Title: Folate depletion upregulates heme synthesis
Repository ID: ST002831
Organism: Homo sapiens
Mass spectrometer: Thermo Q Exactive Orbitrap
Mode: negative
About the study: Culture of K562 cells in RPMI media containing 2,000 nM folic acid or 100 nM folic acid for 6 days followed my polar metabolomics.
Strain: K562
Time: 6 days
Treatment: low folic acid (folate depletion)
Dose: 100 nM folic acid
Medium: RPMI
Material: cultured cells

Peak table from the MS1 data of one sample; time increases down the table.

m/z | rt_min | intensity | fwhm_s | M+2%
396.031 | 6.71 | 1.2e5 | 9 | -
117.019 | 6.71 | 1.2e5 | 46 | -
234.033 | 6.71 | 1.0e5 | 13 | -
348.057 | 6.71 | 9.3e4 | 15 | -
585.058 | 6.71 | 9.1e4 | 6 | -
280.067 | 6.71 | 8.9e4 | 6 | -
345.094 | 6.71 | 8.7e4 | 6 | -
344.062 | 6.71 | 8.6e4 | 16 | -
350.073 | 6.71 | 7.9e4 | 9 | -
404.084 | 6.71 | 7.9e4 | 6 | -
247.046 | 6.75 | 5.9e5 | 14 | -
416.055 | 6.75 | 4.7e5 | 10 | -
103.004 | 6.75 | 4.2e5 | 17 | -
152.035 | 6.75 | 3.1e5 | 13 | -
607.053 | 6.75 | 3.1e5 | 10 | -
347.062 | 6.75 | 3.0e5 | 53 | -
131.035 | 6.75 | 2.8e5 | 19 | -
240.015 | 6.75 | 2.2e5 | 14 | -
247.009 | 6.75 | 2.0e5 | 10 | -
297.073 | 6.75 | 1.6e5 | 10 | -
256.958 | 6.75 | 1.5e5 | 6 | -
230.067 | 6.75 | 1.3e5 | 10 | -
398.113 | 6.75 | 1.3e5 | 11 | -
236.105 | 6.75 | 1.1e5 | 6 | -
144.030 | 6.75 | 1.0e5 | 20 | -
345.083 | 6.75 | 9.8e4 | 16 | -
259.075 | 6.75 | 8.5e4 | 12 | -
275.052 | 6.75 | 7.7e4 | 6 | -
249.061 | 6.75 | 7.7e4 | 10 | -
260.077 | 6.77 | 1.1e5 | 16 | -
388.052 | 6.78 | 8.4e5 | 4 | -
130.087 | 6.78 | 8.1e5 | 9 | -
245.030 | 6.78 | 7.7e5 | 4 | -
124.004 | 6.78 | 6.8e5 | 9 | -
303.036 | 6.78 | 5.6e5 | 4 | -
228.015 | 6.78 | 3.9e5 | 5 | -
237.124 | 6.78 | 3.3e5 | 41 | -
141.007 | 6.78 | 3.0e5 | 13 | -
181.014 | 6.78 | 2.9e5 | 41 | -
228.051 | 6.78 | 2.9e5 | 17 | -
241.035 | 6.78 | 2.6e5 | 4 | -
360.057 | 6.78 | 2.5e5 | 6 | -
346.041 | 6.78 | 2.2e5 | 11 | -
240.051 | 6.78 | 2.0e5 | 4 | -
237.061 | 6.78 | 1.8e5 | 9 | -
297.025 | 6.78 | 1.5e5 | 5 | -
243.062 | 6.78 | 1.3e5 | 9 | -
316.067 | 6.78 | 1.3e5 | 5 | -
276.072 | 6.78 | 1.3e5 | 9 | -
226.036 | 6.78 | 1.2e5 | 7 | -
443.046 | 6.78 | 1.2e5 | 6 | -
269.030 | 6.78 | 1.2e5 | 6 | -
232.046 | 6.78 | 1.1e5 | 14 | -
231.062 | 6.78 | 1.0e5 | 9 | -
248.973 | 6.78 | 1.0e5 | 31 | -
271.057 | 6.78 | 9.9e4 | 18 | -
329.099 | 6.78 | 9.8e4 | 21 | -
257.030 | 6.78 | 9.5e4 | 10 | -
410.034 | 6.78 | 9.5e4 | 6 | -
273.025 | 6.78 | 9.4e4 | 6 | -
386.073 | 6.78 | 9.2e4 | 6 | -
456.078 | 6.78 | 8.9e4 | 11 | -
158.046 | 6.78 | 8.8e4 | 17 | -
315.084 | 6.78 | 8.7e4 | 5 | -
324.036 | 6.78 | 8.5e4 | 14 | -
130.998 | 6.78 | 7.8e4 | 11 | -
229.046 | 6.78 | 7.7e4 | 7 | -
314.052 | 6.78 | 7.6e4 | 6 | -
298.057 | 6.78 | 7.6e4 | 6 | -
205.160 | 6.78 | 7.6e4 | 37 | -
251.067 | 6.78 | 7.5e4 | 6 | -
166.054 | 6.82 | 4.5e5 | 91 | -
193.035 | 6.82 | 2.6e5 | 13 | -
155.046 | 6.82 | 1.5e5 | 13 | -
223.046 | 6.82 | 1.3e5 | 16 | -
224.020 | 6.82 | 8.7e4 | 11 | -
271.026 | 6.86 | 5.2e5 | 12 | -
171.041 | 6.86 | 2.8e5 | 28 | -
255.062 | 6.86 | 1.2e5 | 17 | -
120.012 | 6.86 | 1.0e5 | 15 | -
161.045 | 6.86 | 9.2e4 | 20 | -
242.030 | 6.88 | 1.5e5 | 17 | -
245.011 | 6.88 | 1.5e5 | 9 | -
270.030 | 6.88 | 1.2e5 | 11 | -
307.047 | 6.88 | 9.3e4 | 10 | -
72.993 | 6.89 | 3.1e5 | 13 | -
153.019 | 6.89 | 2.5e5 | 15 | -
147.030 | 6.89 | 2.4e5 | 24 | -
162.012 | 6.89 | 2.1e5 | 15 | -
343.078 | 6.89 | 1.8e5 | 17 | -
179.010 | 6.89 | 1.5e5 | 13 | -
88.040 | 6.89 | 1.1e5 | 11 | -
157.025 | 6.89 | 1.0e5 | 13 | -
178.982 | 6.89 | 9.2e4 | 13 | -
333.094 | 6.89 | 9.2e4 | 14 | -
218.067 | 6.89 | 8.7e4 | 35 | -
291.053 | 6.89 | 8.7e4 | 13 | -
116.959 | 6.89 | 8.1e4 | 37 | -
287.041 | 6.93 | 7.8e5 | 14 | -
184.036 | 6.93 | 7.0e5 | 13 | -
162.041 | 6.93 | 3.2e5 | 13 | -
385.041 | 6.93 | 2.6e5 | 4 | -
373.089 | 6.93 | 2.2e5 | 13 | -
206.018 | 6.93 | 1.7e5 | 11 | -
394.051 | 6.93 | 1.0e5 | 12 | -
275.021 | 6.93 | 9.7e4 | 13 | -
288.036 | 6.93 | 8.2e4 | 36 | -
315.036 | 6.95 | 6.1e5 | 21 | -
263.041 | 6.96 | 7.4e5 | 27 | -
417.067 | 6.96 | 3.8e5 | 16 | -
270.073 | 6.96 | 2.9e5 | 16 | 8
320.062 | 6.96 | 2.5e5 | 50 | -
168.030 | 6.96 | 2.4e5 | 26 | -
234.025 | 6.96 | 1.9e5 | 12 | -
213.051 | 6.96 | 1.9e5 | 20 | -
218.047 | 6.96 | 1.8e5 | 9 | -
329.062 | 6.96 | 1.8e5 | 19 | -
241.046 | 6.96 | 1.6e5 | 13 | -
363.057 | 6.96 | 1.3e5 | 25 | -
329.051 | 6.96 | 1.1e5 | 12 | -
240.062 | 6.96 | 1.1e5 | 10 | -
299.041 | 6.96 | 1.0e5 | 11 | -
285.025 | 6.96 | 1.0e5 | 23 | -
227.201 | 6.96 | 9.1e4 | 38 | -
242.067 | 6.96 | 9.0e4 | 29 | -
170.046 | 6.96 | 8.9e4 | 24 | -
270.062 | 6.96 | 8.6e4 | 21 | -
337.041 | 6.96 | 7.6e4 | 24 | -
209.020 | 6.96 | 7.5e4 | 13 | -
382.042 | 7.00 | 6.3e5 | 21 | -
122.085 | 7.00 | 3.5e5 | 15 | -
134.046 | 7.00 | 3.5e5 | 15 | -
76.970 | 7.00 | 3.4e5 | 93 | -
96.009 | 7.00 | 2.5e5 | 33 | -
190.517 | 7.00 | 1.3e5 | 17 | -
108.009 | 7.00 | 1.1e5 | 17 | -
255.051 | 7.00 | 1.1e5 | 33 | -
400.088 | 7.00 | 1.0e5 | 22 | -
313.020 | 7.04 | 2.5e5 | 17 | -
221.067 | 7.04 | 2.1e5 | 16 | -
334.059 | 7.04 | 1.4e5 | 10 | -
122.967 | 7.04 | 9.2e4 | 33 | -
294.993 | 7.07 | 3.2e5 | 16 | -
313.056 | 7.07 | 1.5e5 | 20 | -
383.045 | 7.07 | 1.4e5 | 20 | -
187.097 | 7.07 | 1.0e5 | 13 | -
309.046 | 7.07 | 9.9e4 | 23 | -
374.073 | 7.09 | 1.8e5 | 20 | -
413.036 | 7.09 | 1.2e5 | 17 | -
268.057 | 7.09 | 8.0e4 | 13 | -
301.020 | 7.11 | 8.0e5 | 20 | 3
218.030 | 7.11 | 4.2e5 | 15 | -
212.067 | 7.11 | 1.7e5 | 15 | -
179.994 | 7.11 | 1.4e5 | 22 | -
265.056 | 7.11 | 1.2e5 | 20 | -
274.065 | 7.11 | 1.1e5 | 15 | -
267.062 | 7.11 | 9.0e4 | 28 | -
116.035 | 7.11 | 8.8e4 | 35 | -
372.971 | 7.11 | 7.6e4 | 17 | -
293.997 | 7.11 | 7.6e4 | 18 | -
254.030 | 7.15 | 4.4e5 | 15 | -
210.041 | 7.15 | 3.0e5 | 15 | -
140.035 | 7.15 | 1.1e5 | 37 | -
385.041 | 7.17 | 3.8e5 | 4 | -
388.052 | 7.17 | 1.3e5 | 21 | -
177.040 | 7.18 | 3.9e5 | 17 | -
784.154 | 7.18 | 2.3e5 | 17 | -
173.009 | 7.18 | 2.0e5 | 17 | -
172.958 | 7.18 | 1.9e5 | 28 | -
366.068 | 7.18 | 1.7e5 | 14 | -
220.179 | 7.18 | 1.1e5 | 39 | -
164.992 | 7.18 | 8.2e4 | 13 | -
261.061 | 7.18 | 7.6e4 | 21 | -
227.056 | 7.18 | 7.5e4 | 15 | -
99.020 | 7.22 | 6.5e5 | 13 | -
239.020 | 7.22 | 4.4e5 | 14 | -
182.046 | 7.22 | 2.2e5 | 15 | -
275.088 | 7.22 | 1.9e5 | 12 | -
305.051 | 7.22 | 1.7e5 | 32 | -
131.046 | 7.22 | 1.4e5 | 13 | -
220.046 | 7.22 | 1.3e5 | 15 | -
391.571 | 7.22 | 1.2e5 | 17 | -
348.057 | 7.22 | 1.1e5 | 17 | -
141.030 | 7.22 | 7.7e4 | 30 | -
248.041 | 7.22 | 7.6e4 | 11 | -
429.067 | 7.24 | 4.2e5 | 29 | -
268.046 | 7.24 | 1.1e5 | 36 | -
237.015 | 7.25 | 5.0e5 | 10 | -
215.067 | 7.25 | 4.0e5 | 22 | -
261.025 | 7.25 | 3.3e5 | 12 | -
274.057 | 7.25 | 2.2e5 | 13 | -
120.070 | 7.25 | 1.5e5 | 13 | -
251.019 | 7.25 | 1.2e5 | 14 | -
175.036 | 7.25 | 1.1e5 | 15 | -
188.020 | 7.25 | 1.1e5 | 13 | -
345.046 | 7.25 | 9.8e4 | 13 | -
186.004 | 7.25 | 8.8e4 | 28 | -
375.094 | 7.25 | 8.5e4 | 25 | -
323.062 | 7.29 | 4.7e5 | 16 | -
172.025 | 7.29 | 4.5e5 | 26 | -
293.051 | 7.29 | 4.3e5 | 12 | 11
352.088 | 7.29 | 3.4e5 | 41 | -
297.073 | 7.29 | 1.9e5 | 14 | -
244.046 | 7.29 | 1.9e5 | 33 | -
227.020 | 7.29 | 1.6e5 | 9 | -
333.046 | 7.29 | 1.3e5 | 21 | -
197.009 | 7.29 | 1.1e5 | 24 | -
284.041 | 7.29 | 1.1e5 | 17 | -
276.036 | 7.29 | 9.3e4 | 11 | -
201.052 | 7.29 | 8.7e4 | 15 | -
176.056 | 7.29 | 8.3e4 | 11 | -
364.081 | 7.29 | 7.9e4 | 11 | -
346.042 | 7.31 | 2.5e5 | 14 | -
307.067 | 7.31 | 1.8e5 | 18 | -
246.062 | 7.31 | 1.8e5 | 15 | -
388.089 | 7.31 | 1.5e5 | 11 | -
370.042 | 7.31 | 1.2e5 | 10 | -
326.052 | 7.31 | 1.1e5 | 13 | -
189.021 | 7.33 | 5.0e5 | 11 | -
111.020 | 7.33 | 4.3e5 | 13 | -
169.025 | 7.33 | 2.9e5 | 19 | -
362.073 | 7.33 | 2.5e5 | 34 | -
125.035 | 7.33 | 2.5e5 | 15 | -
176.020 | 7.33 | 2.3e5 | 11 | -
249.042 | 7.33 | 2.3e5 | 5 | -
305.015 | 7.33 | 2.1e5 | 10 | -
91.022 | 7.33 | 1.8e5 | 82 | -
337.037 | 7.33 | 1.6e5 | 6 | -
133.014 | 7.33 | 1.6e5 | 11 | -
216.051 | 7.33 | 1.3e5 | 39 | -
248.058 | 7.33 | 1.3e5 | 4 | -
249.025 | 7.33 | 1.1e5 | 14 | -
230.030 | 7.33 | 1.0e5 | 13 | -
457.110 | 7.33 | 9.7e4 | 14 | -
312.036 | 7.33 | 8.3e4 | 14 | -
225.040 | 7.33 | 8.1e4 | 36 | -
359.090 | 7.35 | 1.2e5 | 8 | -
208.993 | 7.36 | 7.6e5 | 11 | -
217.035 | 7.36 | 6.6e5 | 13 | -
207.997 | 7.36 | 2.6e5 | 13 | -
304.981 | 7.36 | 2.1e5 | 10 | -
185.057 | 7.36 | 1.9e5 | 17 | -
286.970 | 7.36 | 1.5e5 | 8 | -
265.073 | 7.36 | 1.1e5 | 9 | -
183.041 | 7.40 | 1.7e5 | 17 | -
202.048 | 7.40 | 1.3e5 | 17 | -
153.019 | 7.43 | 7.7e5 | 17 | -
104.990 | 7.43 | 6.0e5 | 9 | -
72.993 | 7.43 | 4.5e5 | 6 | -
149.045 | 7.43 | 4.4e5 | 6 | -
105.047 | 7.43 | 3.4e5 | 15 | -
105.006 | 7.43 | 3.3e5 | 9 | -
193.014 | 7.43 | 1.2e5 | 15 | -
420.144 | 7.43 | 1.1e5 | 13 | -
229.046 | 7.43 | 1.0e5 | 11 | -
233.047 | 7.43 | 9.2e4 | 8 | -
105.014 | 7.47 | 7.4e5 | 9 | -
219.042 | 7.47 | 5.0e5 | 17 | -
145.012 | 7.47 | 2.5e5 | 15 | -
254.001 | 7.47 | 1.9e5 | 14 | -
186.087 | 7.47 | 1.6e5 | 15 | -
144.999 | 7.47 | 1.5e5 | 15 | -
101.005 | 7.47 | 1.2e5 | 22 | -
248.993 | 7.47 | 1.0e5 | 7 | -
233.154 | 7.47 | 9.5e4 | 13 | -
249.001 | 7.47 | 9.2e4 | 6 | -
224.028 | 7.47 | 9.1e4 | 6 | -
283.046 | 7.47 | 8.0e4 | 24 | -
190.094 | 7.51 | 4.5e5 | 17 | -
275.040 | 7.51 | 3.1e5 | 16 | -
131.015 | 7.51 | 2.7e5 | 19 | -
237.004 | 7.51 | 1.7e5 | 22 | -
119.035 | 7.51 | 1.5e5 | 15 | -
108.027 | 7.51 | 1.2e5 | 11 | -
211.046 | 7.51 | 1.0e5 | 13 | -
476.098 | 7.51 | 9.9e4 | 14 | -
422.123 | 7.51 | 9.5e4 | 14 | -
317.051 | 7.51 | 8.1e4 | 6 | -
318.046 | 7.54 | 5.1e5 | 14 | -
219.023 | 7.54 | 5.0e5 | 17 | -
103.004 | 7.54 | 2.6e5 | 13 | -
105.032 | 7.54 | 1.4e5 | 11 | -
278.060 | 7.54 | 1.4e5 | 14 | -
177.092 | 7.54 | 1.2e5 | 9 | -
105.002 | 7.54 | 1.1e5 | 9 | -
218.945 | 7.54 | 1.1e5 | 19 | -
160.977 | 7.54 | 1.1e5 | 15 | -
101.024 | 7.54 | 1.0e5 | 37 | -
330.979 | 7.58 | 6.0e5 | 19 | -
105.049 | 7.58 | 3.9e5 | 9 | -
258.062 | 7.58 | 2.0e5 | 32 | -
328.078 | 7.58 | 2.0e5 | 18 | -
164.986 | 7.58 | 1.2e5 | 22 | -
130.087 | 7.58 | 1.1e5 | 33 | -
219.120 | 7.58 | 9.6e4 | 9 | -
227.201 | 7.58 | 9.4e4 | 12 | -
255.062 | 7.58 | 9.2e4 | 15 | -
105.042 | 7.58 | 9.1e4 | 15 | -
278.998 | 7.58 | 7.7e4 | 12 | -
263.058 | 7.61 | 3.1e5 | 15 | -
219.050 | 7.61 | 9.1e4 | 11 | -
297.009 | 7.65 | 2.3e5 | 15 | -
304.981 | 7.65 | 2.0e5 | 13 | -
187.072 | 7.65 | 1.7e5 | 11 | -
146.975 | 7.65 | 1.3e5 | 22 | -
305.032 | 7.65 | 1.2e5 | 13 | -
96.977 | 7.65 | 1.2e5 | 82 | -
363.057 | 7.65 | 1.1e5 | 26 | -
218.067 | 7.65 | 1.0e5 | 15 | -
228.051 | 7.65 | 1.0e5 | 37 | -
229.035 | 7.67 | 4.6e5 | 15 | -
347.043 | 7.69 | 4.9e5 | 11 | -
305.051 | 7.69 | 1.8e5 | 15 | -
200.056 | 7.69 | 1.2e5 | 26 | -
294.083 | 7.69 | 1.2e5 | 13 | -
98.025 | 7.69 | 8.3e4 | 33 | -
337.004 | 7.71 | 2.0e5 | 10 | -
286.970 | 7.71 | 2.0e5 | 12 | -
129.019 | 7.72 | 3.8e5 | 20 | -
85.029 | 7.72 | 3.1e5 | 15 | -
127.040 | 7.72 | 2.7e5 | 15 | -
304.048 | 7.72 | 2.6e5 | 16 | -
173.009 | 7.72 | 2.4e5 | 15 | -
215.020 | 7.72 | 1.8e5 | 20 | -
102.056 | 7.72 | 1.8e5 | 13 | -
376.052 | 7.72 | 1.7e5 | 10 | -
157.530 | 7.72 | 1.5e5 | 13 | -
467.068 | 7.72 | 1.3e5 | 9 | -
145.051 | 7.72 | 1.2e5 | 13 | -
306.047 | 7.72 | 1.2e5 | 15 | -
346.047 | 7.72 | 1.0e5 | 12 | -
337.037 | 7.72 | 1.0e5 | 17 | -
142.998 | 7.72 | 9.8e4 | 20 | -
388.052 | 7.72 | 9.6e4 | 18 | -
154.051 | 7.72 | 7.9e4 | 22 | -
325.067 | 7.72 | 7.8e4 | 16 | -
347.055 | 7.74 | 1.9e5 | 13 | -
272.088 | 7.74 | 1.3e5 | 15 | -
338.050 | 7.74 | 1.3e5 | 11 | -
405.031 | 7.74 | 1.1e5 | 9 | -
245.030 | 7.76 | 5.7e5 | 14 | -
128.035 | 7.76 | 4.3e5 | 20 | -
316.067 | 7.76 | 3.0e5 | 11 | -
198.041 | 7.76 | 2.8e5 | 26 | -
151.996 | 7.76 | 2.0e5 | 24 | -
189.040 | 7.76 | 1.6e5 | 15 | -
247.046 | 7.76 | 1.4e5 | 21 | -
388.089 | 7.76 | 1.4e5 | 12 | -
115.004 | 7.76 | 1.2e5 | 22 | -
113.024 | 7.76 | 1.1e5 | 30 | -
303.036 | 7.76 | 1.1e5 | 30 | -
262.056 | 7.76 | 9.3e4 | 13 | -
344.062 | 7.76 | 8.9e4 | 15 | -
375.057 | 7.76 | 8.5e4 | 22 | -
257.066 | 7.76 | 8.4e4 | 28 | -
115.040 | 7.76 | 8.3e4 | 28 | -
301.067 | 7.76 | 8.1e4 | 18 | -
141.019 | 7.76 | 7.8e4 | 22 | -
316.048 | 7.76 | 7.7e4 | 17 | -
414.981 | 7.76 | 7.5e4 | 8 | -
400.088 | 7.78 | 1.7e5 | 18 | -
355.031 | 7.80 | 5.3e5 | 15 | -
175.025 | 7.80 | 4.4e5 | 28 | -
170.009 | 7.80 | 4.0e5 | 28 | -
264.054 | 7.80 | 3.7e5 | 13 | -
330.047 | 7.80 | 3.3e5 | 25 | -
297.073 | 7.80 | 3.0e5 | 13 | -
344.026 | 7.80 | 1.6e5 | 16 | -
220.065 | 7.80 | 1.5e5 | 14 | -
216.051 | 7.80 | 1.5e5 | 24 | -
204.051 | 7.80 | 1.2e5 | 17 | -
234.062 | 7.80 | 9.7e4 | 21 | -
427.100 | 7.80 | 9.2e4 | 16 | -
242.067 | 7.80 | 8.1e4 | 25 | -
96.009 | 7.80 | 7.6e4 | 33 | -
403.556 | 7.83 | 4.3e5 | 13 | -
808.122 | 7.83 | 2.6e5 | 15 | -
203.039 | 7.83 | 1.8e5 | 28 | -
254.697 | 7.83 | 1.6e5 | 12 | -
226.036 | 7.83 | 1.5e5 | 26 | -
185.020 | 7.83 | 1.2e5 | 15 | -
292.073 | 7.83 | 1.1e5 | 11 | -
186.004 | 7.83 | 1.0e5 | 26 | -
185.057 | 7.83 | 9.8e4 | 13 | -
158.046 | 7.83 | 8.1e4 | 15 | -
189.052 | 7.83 | 7.9e4 | 35 | -
111.009 | 7.83 | 7.7e4 | 26 | -
219.175 | 7.87 | 7.1e5 | 225 | -
293.068 | 7.87 | 5.8e5 | 11 | -
403.061 | 7.87 | 3.2e5 | 20 | -
314.052 | 7.87 | 2.4e5 | 14 | -
257.030 | 7.87 | 2.0e5 | 17 | -
300.045 | 7.87 | 2.0e5 | 11 | -
168.030 | 7.87 | 1.5e5 | 30 | -
126.019 | 7.87 | 1.2e5 | 30 | -
335.088 | 7.87 | 1.2e5 | 14 | -
307.067 | 7.87 | 1.1e5 | 19 | -
377.053 | 7.87 | 1.0e5 | 14 | -
124.004 | 7.87 | 9.7e4 | 26 | -
356.034 | 7.87 | 9.7e4 | 13 | -
